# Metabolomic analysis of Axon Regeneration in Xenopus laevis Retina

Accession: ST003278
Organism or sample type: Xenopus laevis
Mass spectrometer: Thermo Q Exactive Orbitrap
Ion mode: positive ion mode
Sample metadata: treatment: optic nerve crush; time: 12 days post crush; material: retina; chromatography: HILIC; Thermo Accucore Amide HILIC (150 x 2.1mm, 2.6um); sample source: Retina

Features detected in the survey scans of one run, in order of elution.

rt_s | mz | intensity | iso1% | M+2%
57 | 357.2606 | 3.1e5 | - | -
57 | 452.3939 | 3.0e5 | - | -
57 | 158.1539 | 3.0e5 | - | -
57 | 496.4200 | 3.0e5 | - | -
57 | 547.3807 | 2.9e5 | - | -
57 | 270.3152 | 2.9e5 | - | -
57 | 518.3104 | 2.9e5 | - | -
57 | 561.3964 | 2.9e5 | - | -
57 | 330.3151 | 2.8e5 | - | -
57 | 459.3076 | 2.8e5 | - | -
57 | 466.4096 | 2.8e5 | - | -
57 | 268.2114 | 2.8e5 | - | -
57 | 251.1851 | 2.8e5 | - | -
57 | 202.1800 | 2.7e5 | - | -
57 | 349.2732 | 2.7e5 | - | -
57 | 500.3002 | 2.7e5 | - | -
57 | 434.2664 | 2.7e5 | - | -
57 | 90.9772 | 2.7e5 | - | -
57 | 603.3218 | 2.7e5 | - | -
57 | 439.2216 | 2.7e5 | - | -
57 | 519.3286 | 2.7e5 | - | -
57 | 644.4934 | 2.6e5 | - | -
57 | 302.2839 | 2.6e5 | - | -
57 | 148.0967 | 2.6e5 | - | -
57 | 591.3862 | 2.6e5 | - | -
57 | 669.4174 | 2.6e5 | - | -
57 | 786.4755 | 2.6e5 | - | -
57 | 475.3026 | 2.5e5 | - | -
57 | 557.1786 | 2.5e5 | - | -
57 | 400.3051 | 2.5e5 | - | -
57 | 313.0822 | 2.5e5 | - | -
57 | 422.3833 | 2.5e5 | - | -
57 | 239.1487 | 2.5e5 | - | -
57 | 280.1905 | 2.5e5 | - | -
57 | 206.0762 | 2.4e5 | - | -
57 | 634.4515 | 2.4e5 | - | -
57 | 698.5343 | 2.4e5 | 60 | -
57 | 699.4265 | 2.4e5 | - | -
57 | 431.2763 | 2.4e5 | - | -
57 | 465.2610 | 2.4e5 | - | -
57 | 685.3915 | 2.4e5 | 35 | -
57 | 619.4381 | 2.3e5 | - | -
57 | 533.3445 | 2.3e5 | - | -
57 | 254.2839 | 2.3e5 | - | -
57 | 499.2216 | 2.3e5 | - | -
57 | 121.9745 | 2.3e5 | - | -
57 | 283.1259 | 2.3e5 | - | -
57 | 489.3184 | 2.3e5 | - | -
57 | 541.2615 | 2.3e5 | - | -
57 | 220.0901 | 2.3e5 | - | -
57 | 127.1231 | 2.3e5 | - | -
57 | 272.2944 | 2.3e5 | - | -
57 | 374.3412 | 2.3e5 | - | -
57 | 228.2320 | 2.3e5 | - | -
57 | 721.5057 | 2.3e5 | - | -
57 | 525.2875 | 2.3e5 | - | -
57 | 336.3104 | 2.2e5 | - | -
57 | 703.3788 | 2.2e5 | - | -
57 | 367.1040 | 2.2e5 | - | -
57 | 461.2863 | 2.1e5 | - | -
57 | 527.3110 | 2.1e5 | - | -
57 | 297.1053 | 2.1e5 | - | -
57 | 572.4359 | 2.1e5 | - | -
57 | 505.3128 | 2.1e5 | - | -
57 | 495.0899 | 2.1e5 | - | -
57 | 317.0487 | 2.1e5 | - | -
57 | 391.1930 | 2.1e5 | - | -
57 | 71.0821 | 2.1e5 | - | -
57 | 577.2065 | 2.0e5 | - | -
57 | 140.0681 | 2.0e5 | - | -
57 | 173.0783 | 2.0e5 | - | -
57 | 252.1438 | 2.0e5 | - | -
57 | 328.2324 | 2.0e5 | - | -
57 | 510.4359 | 2.0e5 | - | -
57 | 540.4461 | 2.0e5 | - | -
57 | 590.4248 | 2.0e5 | - | -
57 | 308.0273 | 1.9e5 | - | -
57 | 457.3493 | 1.9e5 | - | -
57 | 635.4124 | 1.9e5 | - | -
57 | 546.3989 | 1.9e5 | - | -
57 | 457.3029 | 1.9e5 | - | -
57 | 511.0848 | 1.9e5 | - | -
57 | 457.2766 | 1.9e5 | - | -
57 | 563.3550 | 1.9e5 | - | -
57 | 713.4438 | 1.8e5 | - | -
57 | 576.3309 | 1.8e5 | - | -
57 | 129.1387 | 1.8e5 | - | -
57 | 425.2866 | 1.8e5 | - | -
57 | 265.0790 | 1.8e5 | - | -
57 | 417.2527 | 1.8e5 | - | -
57 | 474.2912 | 1.8e5 | - | -
57 | 174.1488 | 1.8e5 | - | -
57 | 533.3651 | 1.8e5 | - | -
57 | 577.3709 | 1.8e5 | - | -
57 | 752.5140 | 1.8e5 | - | -
57 | 126.0915 | 1.7e5 | - | -
57 | 652.4106 | 1.7e5 | - | -
57 | 188.1644 | 1.7e5 | - | -
57 | 193.1813 | 1.7e5 | - | -
57 | 479.0950 | 1.7e5 | - | -
57 | 312.3621 | 1.7e5 | - | -
57 | 159.1127 | 1.7e5 | - | -
57 | 280.2997 | 1.7e5 | - | -
57 | 452.3213 | 1.7e5 | - | -
57 | 322.2946 | 1.7e5 | - | -
57 | 355.2814 | 1.6e5 | - | -
57 | 507.3284 | 1.6e5 | - | -
57 | 340.3208 | 1.6e5 | - | -
57 | 186.1852 | 1.6e5 | - | -
57 | 326.2533 | 1.6e5 | - | -
57 | 165.0479 | 1.6e5 | - | -
57 | 548.2998 | 1.6e5 | - | -
57 | 729.4177 | 1.6e5 | - | -
57 | 389.2504 | 1.6e5 | - | -
57 | 763.3788 | 1.6e5 | - | -
57 | 269.1103 | 1.6e5 | - | -
57 | 608.3843 | 1.6e5 | - | -
57 | 796.5405 | 1.6e5 | - | -
57 | 569.3141 | 1.6e5 | - | -
57 | 144.1383 | 1.6e5 | - | -
57 | 69.0454 | 1.5e5 | - | -
57 | 130.1591 | 1.5e5 | - | -
57 | 368.3518 | 1.5e5 | - | -
57 | 605.4224 | 1.5e5 | - | -
57 | 702.5351 | 1.4e5 | - | -
57 | 536.3642 | 1.4e5 | - | -
57 | 372.2586 | 1.4e5 | - | -
57 | 501.3753 | 1.3e5 | - | -
57 | 472.3625 | 1.3e5 | - | -
57 | 502.3724 | 1.3e5 | - | -
57 | 94.0656 | 1.3e5 | - | -
57 | 267.1488 | 1.3e5 | - | -
57 | 108.0811 | 1.3e5 | - | -
57 | 240.9668 | 1.3e5 | - | -
57 | 334.2866 | 1.3e5 | - | -
57 | 678.4772 | 1.3e5 | - | -
57 | 768.5363 | 1.2e5 | - | -
57 | 475.3635 | 1.2e5 | - | -
57 | 445.2922 | 1.2e5 | - | -
68 | 180.0587 | 1.1e6 | - | -
68 | 547.2790 | 1.5e5 | 36 | -
73 | 79.9903 | 6.9e5 | - | -
73 | 87.1003 | 5.4e5 | - | -
77 | 95.0609 | 7.2e5 | - | -
77 | 167.1542 | 6.5e5 | 11 | -
77 | 125.1074 | 5.2e5 | - | -
77 | 90.9772 | 4.8e5 | - | -
77 | 301.0750 | 4.7e5 | - | -
77 | 123.0793 | 4.5e5 | - | -
77 | 103.0952 | 4.5e5 | - | -
77 | 81.0453 | 4.1e5 | - | -
77 | 179.0635 | 4.0e5 | - | -
77 | 141.1385 | 3.9e5 | - | -
77 | 118.1228 | 3.8e5 | - | -
77 | 100.1125 | 3.5e5 | - | -
77 | 119.1181 | 3.4e5 | - | -
77 | 155.1443 | 2.9e5 | - | -
77 | 139.1229 | 2.9e5 | - | -
77 | 116.1072 | 2.1e5 | - | -
77 | 111.0919 | 2.1e5 | - | -
77 | 101.1078 | 2.1e5 | - | -
77 | 127.1230 | 1.6e5 | - | -
77 | 251.1849 | 1.5e5 | - | -
77 | 97.0765 | 1.5e5 | - | -
77 | 231.1269 | 1.4e5 | - | -
77 | 220.0795 | 1.4e5 | - | -
77 | 91.0546 | 1.3e5 | - | -
77 | 158.1538 | 1.2e5 | - | -
78 | 305.1565 | 1.3e6 | - | -
78 | 360.3618 | 1.3e6 | 28 | -
78 | 353.1447 | 1.2e6 | - | -
78 | 282.3152 | 1.1e6 | 22 | 20
78 | 393.2852 | 1.1e6 | 22 | -
78 | 318.2917 | 9.0e5 | 22 | 33
78 | 233.2009 | 7.8e5 | 14 | -
78 | 277.1137 | 7.4e5 | 19 | -
78 | 432.2373 | 7.3e5 | - | -
78 | 349.1826 | 7.1e5 | 15 | -
78 | 337.1458 | 6.6e5 | 23 | -
78 | 346.3098 | 6.5e5 | 19 | -
78 | 488.3570 | 5.5e5 | 27 | -
78 | 132.1019 | 5.2e5 | - | -
78 | 195.1225 | 4.7e5 | - | -
78 | 393.2087 | 4.7e5 | 14 | -
78 | 228.2683 | 4.7e5 | 12 | -
78 | 144.9821 | 4.6e5 | - | -
78 | 365.1566 | 4.4e5 | - | -
78 | 277.1045 | 4.0e5 | - | -
78 | 493.3127 | 4.0e5 | 27 | -
78 | 273.1668 | 3.9e5 | - | -
78 | 321.1305 | 3.9e5 | - | -
78 | 342.1010 | 3.8e5 | 24 | -
78 | 123.0554 | 3.8e5 | - | -
78 | 318.2787 | 3.6e5 | 20 | -
78 | 478.2921 | 3.5e5 | 35 | 28
78 | 314.3048 | 3.5e5 | - | -
78 | 398.2408 | 3.5e5 | - | -
78 | 296.2943 | 3.3e5 | - | -
78 | 326.3776 | 3.3e5 | 20 | -
78 | 118.0864 | 3.3e5 | - | -
